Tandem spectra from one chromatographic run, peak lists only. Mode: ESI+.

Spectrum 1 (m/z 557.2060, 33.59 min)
(340.074;12)
(538.556;9)
(539.649;35)
(540.278;100)

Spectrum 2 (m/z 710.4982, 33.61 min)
(194.995;21)
(196.168;100)
(569.616;9)
(674.717;4)
(692.651;7)

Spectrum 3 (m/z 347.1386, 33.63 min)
(197.036;17)
(215.046;4)
(291.077;100)
(347.140;55)

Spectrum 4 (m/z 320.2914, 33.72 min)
(109.139;11)
(123.161;7)
(124.168;13)
(151.088;11)
(152.170;10)
(165.116;7)
(166.179;10)
(180.166;11)
(194.166;14)
(221.277;11)
(235.029;7)
(239.099;7)
(249.253;12)
(250.252;7)
(262.249;11)
(263.288;20)
(264.145;9)
(276.283;7)
(284.054;21)
(301.287;54)
(303.326;20)
(320.292;100)

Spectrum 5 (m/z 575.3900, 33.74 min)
(459.471;6)
(462.483;11)
(463.465;12)
(487.508;8)
(490.312;8)
(491.230;7)
(493.441;15)
(501.526;7)
(513.568;8)
(515.551;22)
(516.523;55)
(517.514;37)
(518.877;19)
(519.579;16)
(529.798;6)
(530.556;16)
(531.603;8)
(539.449;19)
(556.820;17)
(557.507;100)
(558.499;15)
(566.292;9)

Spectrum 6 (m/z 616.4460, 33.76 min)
(146.152;8)
(359.184;9)
(360.138;10)
(461.526;9)
(475.504;9)
(477.547;9)
(486.421;9)
(502.768;8)
(503.486;26)
(504.613;20)
(515.336;47)
(516.342;26)
(517.432;78)
(518.629;18)
(529.379;26)
(531.181;27)
(558.507;32)
(579.968;8)
(581.644;11)
(598.235;80)
(599.434;100)
(607.663;32)

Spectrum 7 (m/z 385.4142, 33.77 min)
(188.083;6)
(189.090;21)
(217.122;100)

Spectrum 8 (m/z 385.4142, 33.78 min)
(189.070;14)
(217.107;100)
(325.288;4)
(329.307;4)
(367.374;31)
(368.429;8)

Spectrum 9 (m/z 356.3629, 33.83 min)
(133.077;10)
(135.089;6)
(175.174;6)
(203.251;15)
(209.205;7)
(217.242;17)
(231.217;23)
(245.172;23)
(247.253;6)
(257.130;6)
(273.180;85)
(283.293;8)
(287.312;11)
(296.343;16)
(297.349;10)
(299.288;7)
(301.180;96)
(311.377;16)
(313.272;9)
(315.323;6)
(339.386;100)
(340.291;27)

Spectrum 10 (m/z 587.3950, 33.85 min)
(400.334;11)
(471.408;8)
(489.587;14)
(500.524;8)
(502.319;11)
(503.361;14)
(515.590;11)
(527.273;33)
(527.977;9)
(529.436;42)
(530.607;10)
(531.461;30)
(541.418;11)
(543.525;11)
(545.403;17)
(551.605;17)
(552.612;9)
(559.661;10)
(568.808;22)
(569.617;100)
(570.480;54)
(578.888;9)

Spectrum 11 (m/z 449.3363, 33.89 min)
(123.070;5)
(151.183;4)
(321.340;4)
(375.431;7)
(389.374;23)
(391.448;13)
(393.379;7)
(407.498;4)
(413.457;11)
(421.423;4)
(430.779;4)
(431.450;100)
(432.370;17)

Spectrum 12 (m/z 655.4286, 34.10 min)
(329.188;10)
(427.349;15)
(451.524;11)
(511.386;11)
(535.548;13)
(539.569;13)
(561.376;14)
(565.960;13)
(567.460;11)
(570.189;21)
(579.564;13)
(594.944;12)
(595.616;26)
(596.866;11)
(597.548;45)
(599.494;56)
(619.607;13)
(620.598;19)
(623.841;18)
(636.632;25)
(637.577;88)
(638.528;100)

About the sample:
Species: Homo sapiens
MS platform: LTQ Orbitrap Velos
Treatment: icMERS-CoV infection
Time: 24 h
Material: primary human airway epithelial cells
Method: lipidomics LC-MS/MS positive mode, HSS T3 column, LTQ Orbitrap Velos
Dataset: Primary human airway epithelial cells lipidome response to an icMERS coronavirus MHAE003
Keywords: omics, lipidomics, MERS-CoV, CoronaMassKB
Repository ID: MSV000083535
